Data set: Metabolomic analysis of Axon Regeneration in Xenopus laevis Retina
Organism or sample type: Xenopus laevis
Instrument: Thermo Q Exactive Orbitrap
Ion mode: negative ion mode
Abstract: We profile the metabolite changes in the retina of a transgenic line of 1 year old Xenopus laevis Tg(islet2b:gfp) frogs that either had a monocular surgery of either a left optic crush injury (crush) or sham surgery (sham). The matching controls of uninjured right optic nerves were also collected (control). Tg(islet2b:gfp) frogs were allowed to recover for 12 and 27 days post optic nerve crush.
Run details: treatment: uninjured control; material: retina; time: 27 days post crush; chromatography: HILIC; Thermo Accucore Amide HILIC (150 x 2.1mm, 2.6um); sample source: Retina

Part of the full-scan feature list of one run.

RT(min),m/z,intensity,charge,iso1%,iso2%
2.82,429.1448,2.1e3,-,-,-
2.82,219.8450,2.1e3,-,-,-
2.82,252.1087,2.0e3,-,-,-
2.82,221.8421,1.9e3,-,-,-
2.82,309.0666,1.8e3,-,-,-
2.82,272.0623,1.7e3,-,-,-
2.82,142.9088,1.7e3,-,-,-
2.82,110.9746,1.6e3,-,-,-
2.82,309.9584,1.5e3,-,-,-
2.82,302.0283,1.5e3,-,-,-
2.82,81.9769,1.5e3,-,-,-
2.82,428.1217,1.5e3,-,-,-
2.84,91.8760,1.4e3,-,-,-
2.86,186.0013,2.2e4,-,-,-
2.86,294.9823,9.6e3,-,-,-
2.86,156.0558,5.9e3,-,-,-
2.86,219.0903,3.1e3,-,-,-
2.86,258.8191,2.6e3,-,-,-
2.86,204.9436,2.3e3,-,-,-
2.86,243.7955,2.3e3,-,-,-
2.86,159.8592,1.9e3,-,-,-
2.86,190.8939,1.8e3,-,-,-
2.86,239.7629,1.4e3,-,-,-
2.87,259.0011,7.5e3,-,-,-
2.87,222.8295,5.9e3,-,-,-
2.87,195.8161,5.2e3,-,-,-
2.87,436.0715,3.1e3,-,-,-
2.87,226.8237,3.1e3,-,-,-
2.87,209.0612,2.6e3,-,-,-
2.87,261.8132,2.1e3,-,-,-
2.87,224.0771,1.7e3,-,-,-
2.87,206.8397,1.7e3,-,-,-
2.87,112.9886,1.6e3,-,-,-
2.87,258.0546,1.5e3,-,-,-
2.89,194.9880,1.5e4,-,-,-
2.91,200.1188,2.9e4,1,14,-
2.91,68.9944,2.8e4,-,-,-
2.91,189.8574,2.5e4,-,-,-
2.91,203.7986,1.6e4,-,-,-
2.91,336.0779,1.5e4,-,-,-
2.91,178.9766,1.2e4,-,-,-
2.91,153.9912,7.3e3,-,-,-
2.91,383.1573,7.0e3,-,-,-
2.91,138.0046,5.2e3,-,-,-
2.91,202.8020,5.0e3,-,-,-
2.91,110.9988,4.9e3,-,-,-
2.91,284.0809,4.5e3,-,-,-
2.91,208.9874,4.3e3,-,-,-
2.91,188.8969,3.9e3,-,-,-
2.91,392.1925,3.8e3,-,-,-
2.91,180.9886,3.8e3,-,-,-
2.91,387.0781,3.7e3,-,-,-
2.91,594.3223,3.3e3,-,-,-
2.91,256.8219,3.0e3,-,-,-
2.91,173.0042,2.7e3,-,-,-
2.91,433.2361,2.6e3,-,-,-
2.91,117.0195,1.9e3,-,-,-
2.91,498.2797,1.8e3,-,-,-
2.91,87.7107,1.8e3,-,-,-
2.91,308.9981,1.7e3,-,-,-
2.91,208.8263,1.7e3,-,-,-
2.91,195.8379,1.5e3,-,-,-
2.91,247.7897,1.5e3,-,-,-
2.93,328.1280,1.7e4,-,-,-
2.93,197.8024,1.1e4,-,-,-
2.93,118.0035,8.0e3,-,-,-
2.93,298.0965,7.5e3,-,-,-
2.93,262.9760,7.0e3,-,-,-
2.93,211.0647,6.9e3,-,-,-
2.93,312.9730,6.4e3,-,-,-
2.93,352.0728,5.6e3,-,-,-
2.93,169.8732,4.2e3,-,-,-
2.93,187.1064,4.0e3,-,-,-
2.93,177.8648,3.1e3,-,-,-
2.93,179.8407,3.1e3,-,-,-
2.93,126.9039,2.9e3,-,-,-
2.93,423.2072,2.7e3,-,-,-
2.93,209.0038,2.6e3,-,-,-
2.93,387.0261,2.4e3,-,-,-
2.93,150.0022,2.2e3,-,-,-
2.93,332.1230,2.2e3,-,-,-
2.93,211.8304,2.0e3,-,-,-
2.93,131.9892,1.8e3,-,-,-
2.93,197.8163,1.7e3,-,-,-
2.93,205.8415,1.6e3,-,-,-
2.93,195.7818,1.6e3,-,-,-
2.93,190.9966,1.5e3,-,-,-
2.93,132.0192,1.3e3,-,-,-
2.98,82.9706,3.2e4,-,-,-
2.98,196.8108,3.1e4,-,-,-
2.98,139.0009,1.9e4,-,-,-
2.98,107.9926,1.6e4,-,-,-
2.98,141.8670,2.6e3,-,-,-
2.98,486.0684,2.5e3,-,-,-
2.98,238.0929,2.4e3,-,-,-
2.98,197.8892,2.3e3,-,-,-
2.98,245.9887,2.3e3,-,-,-
2.98,218.1031,1.4e3,-,-,-
3.01,132.8693,1.5e3,-,-,-
3.03,194.9880,1.6e4,1,7,-
